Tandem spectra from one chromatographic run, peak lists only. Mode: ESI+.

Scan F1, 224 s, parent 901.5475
605.239/12
574.214/5
573.213/28
563.227/6
555.203/8
546.221/22
545.218/100
535.234/6
529.223/22
527.209/5
518.227/8
517.223/27
500.211/5
499.213/24

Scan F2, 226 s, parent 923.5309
645.232/8
627.222/3
601.243/5
596.198/4
595.196/23
586.219/4
585.213/5
569.218/7
552.210/19
551.206/100
547.235/2
525.227/2
523.211/4

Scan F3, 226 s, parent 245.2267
245.226/54
189.164/34
175.148/38
163.148/29
149.132/76
135.117/90
123.117/48
121.101/78
109.101/71
107.086/55
97.102/35
95.086/100
93.070/39
81.070/77

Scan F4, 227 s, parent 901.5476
605.239/14
574.217/6
573.213/28
555.203/9
546.222/22
545.219/100
535.235/6
529.224/23
527.207/5
518.228/8
517.224/25
501.233/5
500.223/6
499.213/24

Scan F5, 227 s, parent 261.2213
261.221/60
243.211/73
147.117/30
135.117/41
133.101/44
123.117/30
123.081/39
121.101/35
119.086/33
111.081/52
109.101/100
107.086/39
95.086/59
81.070/49

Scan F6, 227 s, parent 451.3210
203.143/89
199.148/69
187.148/94
185.133/95
173.133/72
161.132/74
159.117/88
147.117/70
133.101/100
121.101/82
119.086/99
109.102/69
107.086/81
95.086/69

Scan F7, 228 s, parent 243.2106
243.210/100
187.148/41
173.132/31
161.132/23
159.117/37
147.117/37
135.117/29
133.101/27
121.101/28
119.086/68
109.101/24
107.086/27
95.086/64
81.070/33

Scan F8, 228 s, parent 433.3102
433.310/27
189.127/100
187.148/39
185.132/29
173.132/26
171.117/26
159.117/26
147.117/66
145.101/42
133.101/39
121.101/25
119.086/37
107.086/28
95.086/26

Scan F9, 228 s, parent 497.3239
497.324/100
468.317/12
467.313/60
114.092/3

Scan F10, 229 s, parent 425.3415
189.164/46
187.148/50
175.148/51
161.133/65
159.117/63
147.117/65
135.117/87
133.101/61
121.101/75
119.086/71
109.101/85
107.086/78
95.086/100
81.070/77

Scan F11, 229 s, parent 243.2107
243.211/100
187.148/36
173.132/26
159.117/31
149.132/21
147.117/29
135.117/21
133.101/20
121.101/22
119.086/53
109.101/20
107.086/23
95.086/51
81.070/22

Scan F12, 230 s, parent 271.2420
271.242/100
215.179/35
201.164/28
175.148/38
163.148/32
161.132/33
149.132/37
147.117/25
121.101/30
119.086/23
109.101/62
107.086/27
95.086/48
81.070/30

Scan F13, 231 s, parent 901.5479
605.239/12
574.216/6
573.213/27
563.228/5
562.217/5
555.203/7
546.221/19
545.218/100
535.234/6
529.223/23
527.208/5
518.228/6
517.224/23
499.212/24

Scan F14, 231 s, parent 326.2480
326.248/100
284.196/2
283.193/23
255.160/1
254.154/2
242.154/1
133.102/1
95.086/1
81.070/1
67.055/1

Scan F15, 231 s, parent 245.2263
245.226/65
189.164/52
175.148/44
163.148/97
161.132/23
149.132/100
135.117/40
123.117/29
121.101/37
109.101/32
107.086/37
97.101/49
95.086/48
81.070/42

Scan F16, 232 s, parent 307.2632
175.148/34
163.148/38
149.132/65
147.116/36
137.132/38
135.117/38
123.117/46
121.101/76
109.101/84
107.086/57
95.086/100
93.070/35
81.070/98
69.070/33

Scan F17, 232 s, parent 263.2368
263.237/42
245.226/68
189.164/52
175.148/38
163.148/51
149.132/62
137.132/50
135.117/51
123.117/46
121.101/48
109.101/73
107.086/51
95.086/100
81.070/76

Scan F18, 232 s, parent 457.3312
203.143/59
175.148/68
161.132/76
159.117/62
147.117/83
145.101/100
135.117/59
133.101/94
121.101/82
119.086/79
109.101/62
107.086/63
95.086/60
85.065/96

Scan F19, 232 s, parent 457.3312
203.143/57
175.148/67
173.132/63
161.132/80
159.117/68
147.117/93
145.101/98
135.117/75
133.101/100
121.101/79
119.086/85
109.101/64
95.086/66
85.065/85

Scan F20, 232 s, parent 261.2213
261.221/58
243.211/100
189.164/48
187.148/39
173.132/33
147.117/29
123.081/48
121.101/31
119.086/29
111.081/48
109.101/29
107.086/32
95.086/52
81.070/32

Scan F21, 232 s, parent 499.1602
499.160/100
481.150/2
467.135/4
454.120/6
453.117/46
452.108/2
371.113/1
251.090/1
250.084/9
249.075/2
221.080/1

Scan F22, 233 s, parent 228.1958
175.148/19
147.117/9
133.101/14
123.117/11
119.086/16
109.101/54
97.102/21
95.086/100
93.070/11
83.086/42
81.070/40
69.070/20
67.055/33
55.055/19

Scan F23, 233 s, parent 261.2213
261.221/60
244.214/52
243.211/100
189.164/68
187.148/50
173.132/50
123.081/69
121.101/53
119.086/47
111.081/67
109.101/60
107.086/53
95.086/98
81.070/58

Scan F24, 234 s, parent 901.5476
605.239/11
574.216/7
573.213/28
563.229/5
555.203/8
546.222/22
545.218/100
535.236/6
529.223/23
527.208/5
518.228/8
517.223/25
501.235/5
499.213/24

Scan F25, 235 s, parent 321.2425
161.132/49
159.117/45
147.117/51
145.101/40
135.117/74
133.101/44
123.117/43
121.101/100
119.086/58
109.101/88
107.086/66
95.086/98
93.070/78
81.070/54

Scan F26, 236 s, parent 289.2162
289.216/26
243.211/100
187.148/26
173.132/20
149.132/27
147.117/25
135.117/67
133.101/22
123.117/18
121.101/54
109.101/36
107.086/30
95.086/50
93.070/17

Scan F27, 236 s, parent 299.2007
299.200/84
281.190/89
241.158/58
239.143/93
225.127/63
211.112/86
199.112/88
197.096/58
187.112/48
185.096/44
173.096/63
161.096/45
147.080/100
95.086/39

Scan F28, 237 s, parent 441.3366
187.148/46
173.132/62
161.132/60
149.133/58
147.117/56
145.101/46
135.117/72
133.101/52
121.101/78
119.086/62
109.101/62
107.086/72
95.086/100
81.070/48

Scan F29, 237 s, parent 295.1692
295.169/13
277.158/20
262.135/4
253.121/8
252.114/11
249.127/3
237.091/6
236.115/3
235.111/27
234.104/8
224.115/10
223.112/100
222.104/3
195.117/11

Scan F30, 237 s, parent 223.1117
223.112/100
208.088/17
205.101/5
196.120/4
195.117/30
195.080/3
190.077/2
180.093/11
179.085/3
177.956/2
167.085/3
165.070/8
155.975/4
153.070/2

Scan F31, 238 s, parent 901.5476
605.240/12
574.215/6
573.213/26
555.203/7
546.222/23
545.219/100
535.235/6
530.228/5
529.224/22
527.208/6
518.229/7
517.224/24
500.223/5
499.213/24

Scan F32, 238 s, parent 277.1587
277.158/100
262.135/32
249.128/15
248.119/15
247.112/11
236.117/13
235.112/91
234.104/49
223.111/13
222.104/18
221.096/8
175.148/7
95.086/8
81.070/10

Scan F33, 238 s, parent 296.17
296.173/5
278.162/6
277.158/18
262.135/5
253.121/11
252.114/12
237.092/7
236.115/9
235.111/31
234.104/10
224.115/32
223.112/100
208.088/4
195.117/11

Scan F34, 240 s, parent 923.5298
645.231/7
627.219/4
601.243/6
596.197/3
595.195/20
586.213/3
585.210/5
569.215/5
552.208/20
551.206/100
547.233/3
523.208/3

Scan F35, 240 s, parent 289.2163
289.216/25
243.211/100
187.148/24
173.132/22
149.132/38
147.117/28
135.117/67
133.101/27
123.117/29
121.101/63
109.101/43
107.086/41
95.086/57
81.070/27

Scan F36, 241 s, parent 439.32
173.132/81
161.132/75
159.117/65
147.117/84
145.101/60
137.096/66
135.117/66
133.101/83
121.101/80
119.086/76
109.101/81
107.086/78
95.086/100
81.070/71

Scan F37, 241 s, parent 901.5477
605.239/14
574.217/7
573.213/27
563.228/6
555.203/8
546.222/21
545.218/100
535.235/5
530.227/5
529.224/23
518.228/8
517.223/27
501.236/5
499.213/25

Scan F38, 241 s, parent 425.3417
203.179/47
187.148/50
175.148/53
161.132/48
149.133/47
147.117/68
135.117/53
133.101/60
121.101/79
119.086/56
109.102/81
107.086/56
95.086/100
81.070/46

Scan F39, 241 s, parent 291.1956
147.080/53
145.101/43
135.080/100
131.086/39
121.102/35
119.086/60
117.070/33
109.065/39
107.086/46
105.070/36
95.086/47
93.070/33
81.070/67
79.055/39

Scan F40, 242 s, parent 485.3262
201.164/100
187.148/40
173.133/28
161.133/36
159.117/47
147.117/38
145.101/34
135.117/35
133.101/40
121.101/26
119.086/38
109.101/25
107.086/27
95.086/33

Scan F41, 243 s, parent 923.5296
646.232/4
645.234/11
627.219/5
601.239/6
596.193/4
595.195/22
586.216/4
585.212/6
569.213/5
552.210/21
551.205/100
525.226/4

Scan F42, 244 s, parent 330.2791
330.279/27
275.220/12
274.216/100
205.146/5

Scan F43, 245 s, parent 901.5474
605.239/13
574.216/7
573.213/28
563.227/6
555.203/7
546.222/21
545.218/100
535.235/6
529.223/24
527.209/6
518.229/8
517.224/26
500.221/5
499.213/24

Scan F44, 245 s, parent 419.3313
419.330/100
199.148/38
187.148/41
185.132/38
173.132/47
159.117/47
147.117/38
145.101/37
133.101/49
121.101/37
119.086/46
109.101/34
107.086/36
95.086/42

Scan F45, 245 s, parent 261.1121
261.110/31
244.105/12
243.211/9
243.102/100
228.078/9
216.110/7
215.107/76
135.117/5
123.081/5
121.101/8
119.086/7
109.102/7
106.087/5
95.086/7

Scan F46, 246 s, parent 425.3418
201.164/46
187.149/55
173.132/56
161.132/58
149.133/48
147.117/56
135.117/56
133.101/72
121.101/93
119.086/63
109.101/86
107.086/67
95.086/100
81.070/58

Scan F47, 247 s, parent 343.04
343.045/100
329.025/9
328.021/97
327.013/5
314.037/5
313.034/57
312.998/5
312.026/7
310.010/3
299.019/4
298.011/3
285.039/16
240.232/18
63.937/5

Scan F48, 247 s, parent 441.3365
201.164/55
187.148/85
173.133/73
161.132/74
159.117/73
147.117/69
145.101/59
135.117/64
133.101/100
121.101/83
119.086/58
109.101/64
107.086/71
95.086/73

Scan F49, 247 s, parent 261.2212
261.221/67
243.211/100
189.164/45
187.148/36
173.132/32
147.117/29
135.117/25
123.081/56
121.101/25
111.081/45
109.101/45
107.086/25
95.086/56
81.070/36

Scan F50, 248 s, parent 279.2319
243.211/100
189.164/45
187.148/64
173.133/53
149.023/38
147.117/30
135.117/58
133.101/39
121.101/66
119.086/35
109.101/32
107.086/36
95.086/50
81.070/38

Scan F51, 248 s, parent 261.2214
261.221/65
244.214/45
243.211/100
189.164/45
187.148/39
173.132/38
147.117/31
123.081/71
121.101/31
111.081/55
109.101/54
107.086/33
95.086/67
81.070/46

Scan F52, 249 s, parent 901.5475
605.240/13
574.217/5
573.213/27
563.229/5
562.218/5
555.202/7
546.222/21
545.219/100
535.236/5
529.223/24
527.209/6
518.230/8
517.224/26
499.213/25

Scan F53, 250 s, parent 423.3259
423.325/68
405.315/100
201.164/61
187.148/68
173.132/85
161.132/62
159.117/85
145.101/62
133.101/80
121.101/76
119.086/83
109.101/68
107.086/69
95.086/86

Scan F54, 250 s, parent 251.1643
251.164/100
205.159/4
187.148/10
177.164/16
163.076/6
147.117/3
133.101/5
123.117/17
121.101/6
119.086/25
109.101/4
107.086/5
95.086/6
69.070/5

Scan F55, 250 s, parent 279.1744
279.174/47
261.164/79
246.140/31
237.163/18
237.127/50
236.120/17
235.148/47
223.112/100
221.132/52
221.097/27
219.117/35
218.109/18
211.112/98
195.117/51

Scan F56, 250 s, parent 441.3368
423.326/52
201.164/87
187.148/61
173.132/100
161.132/69
159.117/68
147.117/77
145.101/50
135.117/50
133.101/72
121.101/66
119.086/62
109.101/50
95.086/55

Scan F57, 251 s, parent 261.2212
261.221/100
243.211/49
187.148/19
151.112/28
147.117/30
135.117/20
133.101/30
123.117/26
123.081/20
109.101/62
107.086/21
97.102/30
95.086/98
81.070/31

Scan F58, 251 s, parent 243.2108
243.211/100
187.148/33
173.132/33
161.132/21
159.117/20
149.132/16
147.117/31
135.117/17
133.101/18
121.101/17
119.086/19
109.101/17
95.086/32
81.070/20

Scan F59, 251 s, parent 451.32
189.127/48
173.132/79
161.132/50
159.117/66
147.117/69
145.101/62
137.096/50
135.117/59
133.101/100
121.101/79
119.086/84
109.101/51
107.086/77
95.086/65

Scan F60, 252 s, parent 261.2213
261.221/69
243.211/40
180.098/26
151.112/30
147.117/31
135.117/25
133.101/31
123.117/28
109.101/69
107.086/28
97.102/32
95.086/100
81.070/38
56.965/25

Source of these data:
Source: Euphorbiaceae
Instrument: Q-Exactive Plus
Preparation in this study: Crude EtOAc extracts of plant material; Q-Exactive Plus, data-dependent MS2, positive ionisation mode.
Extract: ethyl acetate
Material: plant crude extract
Setting: New Caledonia
Method: Q-Exactive Plus, ddMS2, positive mode
Data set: New Caledonian Euphorbiaceae part1
